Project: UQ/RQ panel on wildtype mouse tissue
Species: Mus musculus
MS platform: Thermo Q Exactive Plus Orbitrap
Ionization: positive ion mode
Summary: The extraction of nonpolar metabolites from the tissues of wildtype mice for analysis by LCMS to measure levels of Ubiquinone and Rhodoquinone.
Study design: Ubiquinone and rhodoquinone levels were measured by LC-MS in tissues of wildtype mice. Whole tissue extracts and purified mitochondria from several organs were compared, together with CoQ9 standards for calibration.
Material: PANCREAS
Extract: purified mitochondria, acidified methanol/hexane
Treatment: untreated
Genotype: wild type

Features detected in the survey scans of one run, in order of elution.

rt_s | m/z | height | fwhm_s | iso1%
2 | 844.617 | 3.1e4 | 3 | -
2 | 912.562 | 2.8e4 | 2 | -
2 | 776.568 | 4.1e4 | 1 | -
2 | 878.537 | 3.7e4 | 2 | -
2 | 773.608 | 3.0e4 | 11 | -
2 | 932.521 | 2.1e4 | 2 | -
2 | 883.495 | 2.3e4 | 2 | -
2 | 826.565 | 2.1e4 | 2 | -
3 | 830.569 | 2.5e4 | 1 | -
3 | 828.526 | 2.8e4 | 5 | -
3 | 817.675 | 2.6e4 | 4 | -
4 | 702.547 | 2.2e4 | 1 | -
4 | 863.549 | 5.0e4 | 14 | -
4 | 814.651 | 7.8e4 | 2 | -
4 | 912.588 | 3.2e4 | 12 | -
4 | 826.566 | 2.2e4 | 4 | -
4 | 816.682 | 5.4e4 | 1 | -
5 | 893.456 | 2.3e4 | 1 | -
5 | 776.572 | 3.7e4 | 2 | 48
5 | 892.476 | 3.6e4 | 2 | -
5 | 926.534 | 4.4e4 | 5 | -
5 | 776.556 | 3.9e4 | 5 | 46
5 | 875.732 | 2.4e4 | 8 | -
5 | 894.471 | 2.3e4 | 1 | -
6 | 815.551 | 2.2e4 | 2 | -
6 | 932.513 | 2.4e4 | 2 | -
6 | 843.580 | 2.2e4 | 2 | -
7 | 835.616 | 2.1e4 | 2 | -
7 | 944.495 | 2.3e4 | 1 | -
7 | 884.526 | 2.1e4 | 2 | -
7 | 828.525 | 2.3e4 | 2 | -
8 | 836.417 | 3.9e4 | 5 | -
8 | 737.578 | 2.1e4 | 2 | -
8 | 878.545 | 4.0e4 | 3 | -
8 | 820.584 | 2.3e4 | 2 | -
8 | 816.692 | 5.0e4 | 6 | -
9 | 850.572 | 3.0e4 | 2 | -
9 | 894.482 | 2.1e4 | 22 | -
9 | 864.557 | 3.2e4 | 4 | -
9 | 832.593 | 2.5e4 | 7 | -
9 | 926.526 | 4.6e4 | 5 | -
9 | 882.482 | 3.3e4 | 4 | -
9 | 828.524 | 2.5e4 | 3 | -
9 | 776.566 | 3.7e4 | 1 | -
9 | 835.616 | 2.2e4 | 2 | -
10 | 872.567 | 3.0e4 | 10 | -
10 | 944.484 | 2.8e4 | 24 | -
10 | 776.555 | 4.2e4 | 3 | -
10 | 933.529 | 2.3e4 | 1 | -
10 | 716.537 | 2.1e4 | 1 | -
10 | 817.661 | 2.1e4 | 2 | -
10 | 929.605 | 3.1e4 | 7 | -
10 | 802.652 | 2.9e4 | 1 | -
10 | 820.595 | 2.4e4 | 1 | -
11 | 718.572 | 3.0e4 | 2 | -
11 | 932.500 | 2.4e4 | 2 | -
11 | 835.603 | 2.3e4 | 2 | -
11 | 820.575 | 2.1e4 | 1 | -
11 | 716.529 | 2.3e4 | 1 | -
11 | 892.457 | 3.2e4 | 24 | 70
12 | 907.623 | 4.8e4 | 2 | -
12 | 832.602 | 2.5e4 | 2 | -
12 | 815.551 | 2.2e4 | 4 | -
12 | 882.482 | 2.6e4 | 3 | -
12 | 631.556 | 2.3e4 | 6 | -
12 | 836.417 | 4.0e4 | 2 | -
12 | 929.585 | 2.7e4 | 2 | -
13 | 830.570 | 2.3e4 | 6 | -
13 | 878.559 | 4.1e4 | 2 | -
13 | 816.686 | 5.5e4 | 4 | -
13 | 776.558 | 3.8e4 | 1 | -
13 | 832.594 | 2.1e4 | 1 | -
14 | 828.513 | 2.1e4 | 1 | 66
14 | 907.625 | 4.8e4 | 4 | -
14 | 777.560 | 2.4e4 | 6 | -
14 | 958.530 | 2.4e4 | 28 | -
15 | 903.589 | 4.5e4 | 19 | -
15 | 878.530 | 3.7e4 | 2 | -
15 | 865.561 | 2.2e4 | 1 | -
15 | 926.536 | 4.6e4 | 2 | -
15 | 718.571 | 3.1e4 | 2 | -
15 | 850.569 | 3.1e4 | 6 | -
15 | 932.505 | 2.7e4 | 3 | -
15 | 737.582 | 2.5e4 | 10 | -
15 | 835.613 | 2.3e4 | 3 | -
15 | 927.522 | 2.1e4 | 3 | -
15 | 912.561 | 2.5e4 | 2 | -
16 | 815.551 | 2.2e4 | 10 | -
16 | 890.465 | 7.1e4 | 2 | -
16 | 907.595 | 4.9e4 | 3 | -
16 | 894.464 | 2.3e4 | 1 | -
16 | 836.417 | 3.8e4 | 2 | -
16 | 878.560 | 3.6e4 | 1 | -
17 | 773.605 | 2.8e4 | 11 | -
17 | 828.522 | 2.6e4 | 6 | -
17 | 718.565 | 3.2e4 | 7 | -
17 | 826.560 | 2.2e4 | 2 | -
17 | 890.438 | 7.3e4 | 3 | -
17 | 881.489 | 3.6e4 | 2 | 69
17 | 834.513 | 4.0e4 | 3 | -
